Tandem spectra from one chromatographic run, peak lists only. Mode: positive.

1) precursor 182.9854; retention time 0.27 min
159.968 36
154.989 4
141.958 26
131.973 51
113.963 100
90.947 7

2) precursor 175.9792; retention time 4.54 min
175.980 8
170.974 7
158.002 33
152.963 55
150.972 10
148.976 14
148.018 15
136.054 7
135.043 10
134.953 18
125.952 15
125.002 100
106.991 32
97.007 32

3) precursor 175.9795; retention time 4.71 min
175.980 9
158.002 25
152.963 58
148.976 10
148.017 15
135.043 8
134.953 20
125.953 20
125.002 100
118.086 7
106.991 30
97.007 19
88.968 7
84.927 7

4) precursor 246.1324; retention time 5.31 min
223.117 52
220.080 7
205.106 13
204.966 6
197.065 85
194.981 8
194.029 5
181.070 6
179.054 15
176.971 19
171.013 100
155.018 17
153.002 13
128.950 6

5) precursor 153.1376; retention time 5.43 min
153.138 100
140.974 1
135.969 2
118.967 1
117.959 3
112.017 10
110.016 1
101.011 3
100.014 2
98.007 6
89.001 12
88.004 1
79.996 1

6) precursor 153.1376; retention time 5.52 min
153.138 100
140.974 1
135.969 2
118.967 1
117.959 3
112.017 9
110.016 1
101.011 3
100.013 1
98.007 5
89.001 11
88.004 1
79.996 1

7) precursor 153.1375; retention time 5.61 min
153.138 100
140.974 1
135.969 1
118.967 1
117.959 3
112.017 9
101.010 3
100.013 1
98.007 5
89.001 10
88.004 1
79.996 1

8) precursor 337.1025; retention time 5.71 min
337.102 100
313.890 3
313.854 6
290.875 12
290.843 2
272.865 9
246.886 5
190.978 3
169.958 8
167.962 11
151.948 8
149.952 11
107.959 5
105.962 12

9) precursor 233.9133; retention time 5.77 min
233.913 12
210.897 76
192.975 19
187.882 71
169.959 67
169.871 6
151.949 68
151.861 6
107.959 100

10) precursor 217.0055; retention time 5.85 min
194.017 14
194.005 17
193.002 12
175.979 19
173.990 11
170.974 13
167.023 79
152.963 100
150.974 20
148.976 14
134.953 32
125.953 17
90.976 15
80.947 58

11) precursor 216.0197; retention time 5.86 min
216.018 29
198.023 4
193.002 100
167.054 11
162.992 8
160.976 5
151.939 5
148.976 9

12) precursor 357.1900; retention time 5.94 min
357.189 100
327.176 59
297.165 9
185.153 6
83.085 4

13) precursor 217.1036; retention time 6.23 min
217.103 100
194.016 28
176.091 1
176.006 1
167.023 3
151.994 1
150.974 2
148.977 1
135.002 2
107.966 2
90.976 8
80.947 23

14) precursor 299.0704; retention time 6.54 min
299.072 100
282.059 1
269.061 6
255.131 2
253.175 5
240.234 1
227.051 18
210.235 1
209.041 7
184.888 15
162.996 3
132.039 1
129.986 1
90.976 1

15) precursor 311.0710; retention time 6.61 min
311.072 100
293.238 8
281.061 8
270.305 3
270.277 18
239.051 41
237.107 4
221.041 3
175.033 9
174.938 2
106.950 4
97.064 2
85.101 2

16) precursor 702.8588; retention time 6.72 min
430.910 7
362.924 21
294.937 6
226.950 100
158.963 45
90.976 36

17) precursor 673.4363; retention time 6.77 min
265.961 13
226.950 10
158.963 5
129.987 11
90.976 7
87.091 100

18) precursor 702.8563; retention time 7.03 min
430.911 6
362.924 25
294.937 7
226.950 100
158.963 50
90.976 37

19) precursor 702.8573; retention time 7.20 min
430.912 5
362.924 21
294.936 5
226.950 100
158.963 53
90.976 36

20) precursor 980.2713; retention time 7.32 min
429.086 27
415.035 14
359.027 59
355.069 35
344.973 13
299.060 100
285.009 23
281.050 10
239.093 61
225.041 34
221.084 9
167.054 40
149.044 14
91.057 55

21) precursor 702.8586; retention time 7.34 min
430.911 7
362.924 23
294.937 6
226.950 100
158.963 53
90.976 37

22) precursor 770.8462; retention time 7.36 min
430.911 14
362.924 22
226.950 100
158.963 43
90.976 32

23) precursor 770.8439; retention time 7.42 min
430.910 13
362.924 21
294.937 5
226.950 100
158.963 47
90.976 31

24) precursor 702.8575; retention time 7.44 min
430.911 6
362.924 23
294.938 6
226.950 100
158.963 44
90.976 32

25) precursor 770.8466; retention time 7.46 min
430.911 17
362.924 27
294.937 5
226.950 100
158.963 49
90.976 34

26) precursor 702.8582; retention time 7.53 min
430.911 6
362.924 24
294.937 6
226.950 100
158.963 47
90.976 38

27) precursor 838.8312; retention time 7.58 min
430.912 21
362.924 25
294.937 4
226.950 100
158.963 38
90.976 24

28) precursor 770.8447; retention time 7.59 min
430.911 16
362.924 22
294.936 5
226.950 100
158.963 51
90.976 33

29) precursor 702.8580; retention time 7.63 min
430.911 7
362.924 21
294.938 5
226.950 100
158.963 48
90.976 36

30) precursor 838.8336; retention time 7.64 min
430.911 24
362.924 24
294.937 5
226.950 100
158.963 39
90.976 25

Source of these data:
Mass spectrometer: Q Exactive
Sample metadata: run type: blank
Data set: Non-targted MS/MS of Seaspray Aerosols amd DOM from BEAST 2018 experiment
